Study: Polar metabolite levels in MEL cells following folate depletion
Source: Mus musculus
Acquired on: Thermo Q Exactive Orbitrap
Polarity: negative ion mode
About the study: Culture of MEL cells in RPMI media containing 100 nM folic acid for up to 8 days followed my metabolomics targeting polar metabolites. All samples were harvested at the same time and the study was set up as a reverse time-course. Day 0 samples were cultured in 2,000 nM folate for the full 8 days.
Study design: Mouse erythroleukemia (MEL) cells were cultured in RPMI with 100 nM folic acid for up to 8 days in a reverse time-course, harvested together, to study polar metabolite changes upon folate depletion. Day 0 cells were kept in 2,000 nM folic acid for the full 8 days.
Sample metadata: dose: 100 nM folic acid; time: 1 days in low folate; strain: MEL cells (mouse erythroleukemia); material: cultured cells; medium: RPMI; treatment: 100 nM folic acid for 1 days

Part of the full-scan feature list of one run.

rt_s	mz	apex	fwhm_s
1195	568.654	1.3e5	16
1195	652.599	1.1e5	19
1195	150.960	1.1e5	46
1195	576.687	1.0e5	19
1195	714.602	9.0e4	17
1195	772.542	8.6e4	20
1195	516.683	8.3e4	19
1195	658.672	8.3e4	19
1195	158.912	8.2e4	26
1195	174.925	8.0e4	28
1195	570.653	7.5e4	16
1195	750.561	7.5e4	20
1195	240.864	7.5e4	23
1195	788.516	6.5e4	19
1195	872.499	5.9e4	19
1195	294.853	5.9e4	29
1195	376.800	4.9e4	32
1195	522.755	4.9e4	20
1195	888.472	4.7e4	20
1195	852.516	4.7e4	17
1195	790.515	4.7e4	17
1195	370.807	4.5e4	25
1195	716.601	4.3e4	16
1195	132.937	4.1e4	23
1195	586.678	3.8e4	13
1195	408.762	3.6e4	9
1195	258.927	3.3e4	13
1195	692.594	3.2e4	20
1195	402.790	3.1e4	16
1195	452.765	2.8e4	32
1196	240.858	3.5e5	25
1196	116.955	2.5e5	23
1196	296.825	1.5e5	25
1196	160.943	1.0e5	17
1196	115.976	1.0e5	26
1196	334.839	9.2e4	23
1196	100.965	7.3e4	22
1196	698.628	6.9e4	19
1196	616.643	6.1e4	16
1196	752.559	5.9e4	17
1196	434.796	5.5e4	17
1196	202.902	5.2e4	31
1196	214.937	4.9e4	20
1196	357.796	4.6e4	22
1196	540.728	4.1e4	9
1196	90.936	3.6e4	31
1196	392.775	3.5e4	31
1196	244.894	3.3e4	25
1196	622.652	2.9e4	13
1196	302.859	2.8e4	13
1196	508.718	2.3e4	12
1198	236.849	1.6e5	25
1198	301.829	1.3e5	26
1198	712.603	1.3e5	16
1198	236.852	1.3e5	19
1198	440.772	9.3e4	20
1198	150.947	9.2e4	32
1198	498.776	8.6e4	19
1198	134.971	7.7e4	34
1198	434.738	7.2e4	19
1198	638.689	6.9e4	19
1198	890.472	5.8e4	15
1198	472.752	5.3e4	23
1198	234.904	4.9e4	32
1198	154.967	2.6e4	25
1199	120.973	4.0e5	103
1199	116.964	3.0e5	34
1199	232.906	2.6e5	35
1199	314.852	1.8e5	32
1199	156.940	1.7e5	46
1199	155.919	1.4e5	25
1199	239.863	1.3e5	23
1199	158.971	1.0e5	25
1199	116.967	7.9e4	26
1199	270.849	7.8e4	28
1199	676.646	7.7e4	19
1199	276.896	7.1e4	31
1199	97.984	7.0e4	22
1199	116.951	6.4e4	16
1199	850.519	5.1e4	18
1199	116.969	4.6e4	31
1199	705.617	4.5e4	16
1199	812.561	4.0e4	16
1199	377.776	3.6e4	22
1199	500.774	3.4e4	16
1199	157.917	2.9e4	13
1201	188.903	7.6e4	28
1201	198.915	5.9e4	28
1201	134.926	5.0e4	29
1201	836.543	3.8e4	23
1201	114.926	3.6e4	26
1201	546.674	3.0e4	13
1201	219.883	2.9e4	13
1201	736.648	2.8e4	16
1202	172.918	2.4e5	47
1202	396.798	1.2e5	23
1202	116.994	8.3e4	9
1202	238.885	8.1e4	26
1202	116.917	5.3e4	29
1202	303.827	4.3e4	22
1202	120.962	4.2e4	23
1202	236.959	3.9e4	20
1202	221.155	3.5e4	28
1202	262.911	2.7e4	9
1204	128.036	3.1e5	56
1204	110.025	2.6e5	60
1204	116.963	2.5e5	32
1204	340.831	9.5e4	28
1204	160.943	8.3e4	20
1204	134.048	7.5e4	18
1204	160.959	4.4e4	16
1205	176.939	6.3e4	31
1205	256.862	3.0e4	22
1207	254.864	1.4e5	35
1208	165.067	2.8e4	15
1210	194.950	1.2e5	43
1210	210.927	9.4e4	52
1210	158.938	3.5e4	35
1211	116.956	1.2e5	9
1211	160.944	5.1e4	7
1213	116.918	4.5e4	10
1214	129.020	3.8e5	39
1214	190.036	5.6e4	60
1214	235.122	2.9e4	27
1214	192.916	2.5e4	35
1214	856.525	2.2e4	15
1216	134.048	6.5e4	17
1223	110.025	2.5e5	17
1225	128.036	2.9e5	8
1226	134.048	5.8e4	17
1228	90.972	2.4e5	27
1228	147.030	1.4e5	30
1228	382.820	7.1e4	24
1228	464.765	6.8e4	20
1228	162.941	3.7e4	32
1228	586.704	2.7e4	11
1234	448.791	4.6e4	21
1237	138.942	3.8e5	9
1237	101.025	2.8e5	30
1237	90.972	2.5e5	11
1237	326.853	1.2e5	26
1238	366.846	5.9e4	27
1241	134.048	4.2e4	8
1243	122.968	1.9e5	12
1255	120.973	3.5e5	9
1255	90.972	2.6e5	20
